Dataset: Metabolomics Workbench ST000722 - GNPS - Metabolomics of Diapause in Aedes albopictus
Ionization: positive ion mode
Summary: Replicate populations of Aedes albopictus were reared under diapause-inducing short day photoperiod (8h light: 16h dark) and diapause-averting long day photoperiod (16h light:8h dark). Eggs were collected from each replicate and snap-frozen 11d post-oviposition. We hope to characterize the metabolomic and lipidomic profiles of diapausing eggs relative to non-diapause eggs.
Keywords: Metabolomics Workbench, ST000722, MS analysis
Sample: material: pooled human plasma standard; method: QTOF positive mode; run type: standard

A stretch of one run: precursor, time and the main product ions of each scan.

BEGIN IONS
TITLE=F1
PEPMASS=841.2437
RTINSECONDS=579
223.0630 9
281.0502 27
297.0802 13
341.0161 16
355.0719 46
371.1002 57
429.0884 25
445.1191 21
493.4167 9
519.4319 8
519.4538 9
520.4409 13
521.4551 40
522.4578 24
543.4385 15
544.4363 6
546.4604 6
569.4531 9
573.4978 14
574.4876 11
575.4998 9
576.4987 5
595.4705 6
596.4744 6
600.5065 6
823.6857 13
824.6825 18
841.2448 100
END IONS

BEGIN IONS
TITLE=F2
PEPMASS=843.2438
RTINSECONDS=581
261.2195 4
281.0519 7
355.0692 12
356.0719 5
357.0620 7
371.0992 12
372.0990 8
373.0966 5
429.0868 4
445.1197 5
543.4404 6
545.4505 100
546.4584 65
547.4690 19
548.4771 13
549.4831 7
571.4675 16
572.4752 12
574.4863 4
597.4856 6
598.4860 5
599.5009 48
600.5067 43
601.5117 4
602.5141 6
825.6886 23
826.7025 39
843.2402 32
END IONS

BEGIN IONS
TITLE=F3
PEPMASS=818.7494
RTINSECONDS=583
261.2216 7
517.4238 10
518.4284 28
519.4333 52
520.4420 57
521.4468 93
522.4572 72
523.4592 75
544.4415 18
545.4483 30
546.4563 23
547.4623 30
548.4730 9
549.4781 13
572.4753 16
573.4816 31
574.4889 21
575.4937 29
576.5036 11
577.5094 16
599.5004 8
600.5030 36
601.5086 73
602.5189 8
603.5276 16
783.6730 14
801.6859 100
816.1111 7
END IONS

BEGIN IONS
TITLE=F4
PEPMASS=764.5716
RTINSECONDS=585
102.1289 10
184.0747 2
463.3690 3
463.3782 1
465.3893 7
465.4059 4
467.4048 12
491.4089 18
493.4226 5
495.4339 4
495.4526 2
519.4368 6
521.4412 1
523.4679 9
547.4778 4
549.4928 4
551.5018 14
575.4957 6
577.5164 11
579.5189 6
579.5406 11
603.5364 2
605.5291 1
607.3873 2
663.4514 5
729.6702 3
747.6754 3
764.5789 100
END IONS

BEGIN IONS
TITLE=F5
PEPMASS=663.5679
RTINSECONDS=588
167.1042 2
277.2165 6
295.2296 13
327.0747 6
369.3501 68
383.1311 10
439.2058 23
495.2635 78
551.3280 74
607.3871 100
663.5773 14
END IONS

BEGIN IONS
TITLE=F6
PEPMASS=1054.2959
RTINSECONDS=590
147.0655 1
207.0322 2
221.0843 7
266.9995 1
281.0511 11
295.1036 3
326.9655 1
341.0180 5
355.0697 24
369.1211 3
400.9864 1
415.0365 4
429.0885 16
489.0537 1
503.1076 15
577.1249 5
799.1827 1
1021.2458 1
1037.2655 8
1050.9347 1
1054.2941 100
END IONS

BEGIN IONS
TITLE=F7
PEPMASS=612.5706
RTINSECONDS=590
102.1297 1
165.0904 29
184.2027 15
205.1235 2
313.2740 2
356.0884 2
357.0759 1
429.3591 2
429.3788 5
556.2866 1
577.5292 2
579.1245 1
594.1588 1
595.5650 5
612.5701 100
END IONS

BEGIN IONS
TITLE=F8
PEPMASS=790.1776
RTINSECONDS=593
86.0984 3
184.0707 100
184.0826 15
185.0743 35
186.0838 25
491.3982 19
492.4981 3
495.4397 10
519.4529 11
551.5076 46
754.5298 47
756.5377 60
756.5573 19
772.5319 9
772.5592 66
772.5875 35
772.7660 13
END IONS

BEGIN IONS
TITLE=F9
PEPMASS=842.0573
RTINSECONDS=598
184.0728 57
205.1599 11
233.1964 13
495.4494 13
521.4562 42
521.4881 14
523.4698 49
541.4041 31
543.4365 20
545.4483 37
547.4669 31
549.4733 17
551.4831 17
553.5087 25
568.4856 23
569.4549 31
571.4562 17
573.4792 12
575.5050 100
577.5114 36
596.5074 12
597.4857 45
601.5122 27
603.5425 47
808.5830 14
824.5517 12
824.6206 37
825.7093 17
END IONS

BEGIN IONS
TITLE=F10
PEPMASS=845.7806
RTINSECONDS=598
243.2112 3
261.2221 9
262.2254 5
263.2377 5
264.2401 3
285.2430 3
313.2746 3
337.2740 3
522.4609 3
545.4569 26
546.4593 44
547.4715 73
548.4739 100
549.4870 45
550.4911 70
571.4724 26
572.4755 51
573.4873 34
574.4901 64
575.5026 11
576.5064 22
599.5033 48
600.5061 92
601.5197 8
602.5209 21
810.7057 18
828.7144 90
843.0433 7
END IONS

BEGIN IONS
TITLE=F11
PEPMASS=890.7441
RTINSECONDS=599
88.1135 3
102.1275 3
313.2762 2
573.4855 4
575.5021 9
576.5056 3
577.5198 42
578.5194 89
579.5241 100
590.4872 2
591.4990 6
601.5119 2
603.5306 8
610.5933 3
616.5051 4
617.5011 10
855.7419 5
873.7435 42
END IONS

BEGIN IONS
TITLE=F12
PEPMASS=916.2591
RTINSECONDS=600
88.1126 5
281.0522 2
355.0717 5
371.1028 4
445.1219 2
601.5176 4
602.5240 5
603.5315 48
604.5379 100
605.5413 33
615.4995 3
616.5054 5
617.5068 4
898.7570 15
899.7601 14
916.2721 11
END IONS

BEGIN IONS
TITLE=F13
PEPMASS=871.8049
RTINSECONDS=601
243.2106 3
261.2213 11
262.2245 6
263.2369 6
264.2404 3
313.2741 4
317.2473 4
337.2740 5
338.2763 3
548.4723 4
571.4711 16
572.4745 28
573.4855 62
574.4882 83
575.5007 52
576.5037 73
578.5181 3
597.4863 46
598.4891 70
599.5023 34
600.5037 58
601.5193 6
602.5207 14
626.5197 4
836.7202 20
853.7253 2
854.7278 100
868.9760 7
END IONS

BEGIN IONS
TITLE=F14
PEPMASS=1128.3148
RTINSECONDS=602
147.0649 1
207.0314 2
221.0839 7
266.9982 1
281.0504 9
295.1025 4
341.0171 5
355.0691 19
369.1207 3
400.9843 1
415.0353 3
429.0872 23
489.0542 1
503.1061 10
577.1251 3
651.1434 2
873.2050 1
1095.2607 1
1111.2852 8
1124.7118 2
1128.3107 100
END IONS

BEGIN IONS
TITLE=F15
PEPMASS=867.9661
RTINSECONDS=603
88.1126 100
89.1138 30
523.4869 52
551.5032 32
552.4875 21
554.5322 21
563.7844 24
563.8101 15
564.7990 59
577.5046 14
578.5200 74
579.5096 24
579.5322 76
580.5256 48
580.5540 21
593.4987 12
594.5177 25
595.4896 19
606.5533 13
608.5477 13
611.8763 27
612.8473 44
799.6381 29
837.6624 33
849.5917 34
849.7686 15
850.7617 56
850.8057 15
END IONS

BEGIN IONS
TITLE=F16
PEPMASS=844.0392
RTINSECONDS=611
184.0735 100
263.2597 11
299.1299 78
414.4227 14
523.4803 16
523.5062 40
547.4686 24
563.4140 62
571.4679 8
573.4603 8
575.4869 50
577.5046 33
577.5250 13
586.5740 8
599.5025 17
599.5353 9
786.5935 68
827.6978 15
END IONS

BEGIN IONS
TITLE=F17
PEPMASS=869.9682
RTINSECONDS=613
184.0736 31
264.2705 32
265.2649 16
265.2814 20
266.2652 21
524.4716 19
548.4929 24
549.4805 46
549.4996 23
551.4997 28
571.4637 23
572.4692 25
573.4902 100
575.5045 70
575.5344 14
579.5262 22
587.5862 37
588.6158 17
589.5887 28
596.4986 34
597.4799 27
597.5042 20
599.5025 18
782.5800 42
811.5739 13
834.7523 17
851.6046 14
853.7028 24
END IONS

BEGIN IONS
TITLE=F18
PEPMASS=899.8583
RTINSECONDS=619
203.1799 7
269.2273 8
287.2379 13
288.2411 8
313.2740 10
314.2771 6
339.2901 11
340.2937 7
551.5001 5
552.5042 8
575.5032 17
576.5067 29
577.5181 70
578.5212 100
597.4884 7
598.4914 13
599.5036 46
600.5067 77
601.5187 40
602.5218 68
603.5351 19
604.5373 37
625.5193 30
626.5226 61
864.7515 13
881.8496 9
882.7620 90
896.9184 7
END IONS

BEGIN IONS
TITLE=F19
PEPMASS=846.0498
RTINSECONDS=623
184.0704 23
546.5489 13
547.4703 27
549.4719 28
563.5049 17
573.4733 46
574.4937 17
575.5107 26
600.5176 44
601.5164 100
758.5553 20
758.5748 15
828.7922 21
END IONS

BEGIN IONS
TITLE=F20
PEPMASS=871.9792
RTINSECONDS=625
262.2470 12
264.2674 10
550.4831 28
551.4974 40
572.4774 18
573.4862 60
573.5148 18
574.4822 77
575.5063 100
576.5058 63
577.5374 15
587.5981 18
597.4981 21
598.4805 38
598.5132 9
598.5823 9
599.4753 15
599.5015 46
600.5021 12
601.5193 15
601.5452 9
615.5207 9
615.6310 23
784.5667 19
854.7126 35
854.7584 22
854.8401 14
855.7593 22
END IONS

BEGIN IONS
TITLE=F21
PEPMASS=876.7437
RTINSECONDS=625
263.2363 5
264.2395 4
265.2501 4
266.2550 3
313.2737 3
314.2765 3
339.2867 3
340.2926 3
552.5041 2
574.4919 4
575.5017 44
576.5053 91
577.5098 98
578.5201 87
579.5237 87
580.5357 2
581.5377 2
601.5179 37
602.5211 95
603.5242 100
604.5374 12
605.5392 15
841.7519 8
859.7650 43
873.9955 7
END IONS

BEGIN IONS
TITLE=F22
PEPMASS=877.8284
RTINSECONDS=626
264.2406 3
265.2476 3
575.5010 15
576.5070 51
577.5109 90
578.5166 100
579.5259 79
580.5285 62
601.5174 10
602.5232 46
603.5264 89
604.5290 82
605.5401 9
606.5457 7
842.7624 5
860.7698 30
874.9917 4
END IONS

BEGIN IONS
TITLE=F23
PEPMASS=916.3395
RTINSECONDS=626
610.8711 8
611.8786 62
612.8858 59
613.8914 24
614.8887 3
916.3394 100
END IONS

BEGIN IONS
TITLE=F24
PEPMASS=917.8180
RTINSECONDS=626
611.8813 4
612.8847 43
613.8910 100
614.8932 11
917.8176 26
END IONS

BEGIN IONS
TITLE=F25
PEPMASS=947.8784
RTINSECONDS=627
88.1135 8
89.1173 2
102.1285 10
103.1322 1
575.5087 1
601.5189 1
602.5144 1
603.5154 1
604.5327 1
646.4591 1
675.5418 1
876.7806 1
876.8093 1
879.7515 2
905.7499 1
930.8576 1
944.8657 1
947.8727 100
END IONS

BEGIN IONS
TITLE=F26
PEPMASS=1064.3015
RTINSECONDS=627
223.0647 3
266.9875 2
267.0032 2
281.0485 4
282.0508 5
297.0779 3
341.0204 10
342.0077 2
355.0661 24
356.0628 3
356.0744 6
357.0560 2
357.0741 2
371.1058 31
372.0977 13
373.1002 3
429.0843 11
431.0796 3
445.1142 20
446.1204 3
504.1198 3
905.7462 13
905.8304 3
906.7237 3
906.7634 11
906.7844 9
1060.9065 3
1064.3016 100
END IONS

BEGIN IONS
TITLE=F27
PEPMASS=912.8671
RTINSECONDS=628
203.1797 3
264.2693 12
269.2272 3
287.2367 5
327.2889 3
339.2881 2
565.5183 4
589.5190 3
591.5345 55
599.5013 3
603.5367 3
609.8690 3
611.4996 4
613.5187 13
614.6234 18
615.5360 4
625.5182 13
630.6190 5
632.6285 3
639.5389 4
894.8624 100
895.7734 16
END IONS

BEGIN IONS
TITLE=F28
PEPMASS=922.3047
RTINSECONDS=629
88.1129 1
311.2495 1
577.4906 1
577.5125 1
601.5408 1
613.8928 1
614.8864 1
615.9008 2
616.8691 1
616.8994 2
617.8909 1
617.9247 1
623.4968 1
625.4998 1
633.8422 1
649.5042 1
649.5363 1
905.7480 1
922.3054 100
END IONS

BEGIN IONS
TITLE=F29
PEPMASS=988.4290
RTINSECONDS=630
88.1131 13
116.1436 1
577.5199 1
830.7180 4
905.7449 2
906.7355 7
906.7747 13
906.8159 1
970.9083 1
971.8541 1
988.4287 100
END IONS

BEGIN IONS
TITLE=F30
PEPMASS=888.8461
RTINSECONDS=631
263.2372 4
265.2514 3
327.2891 2
339.2894 3
563.5026 3
575.5037 19
577.5151 8
587.5028 12
589.5176 100
591.5328 88
601.5180 89
603.5337 39
615.5344 26
617.5472 3
629.5474 2
853.7623 5
871.7758 25
885.9624 4
END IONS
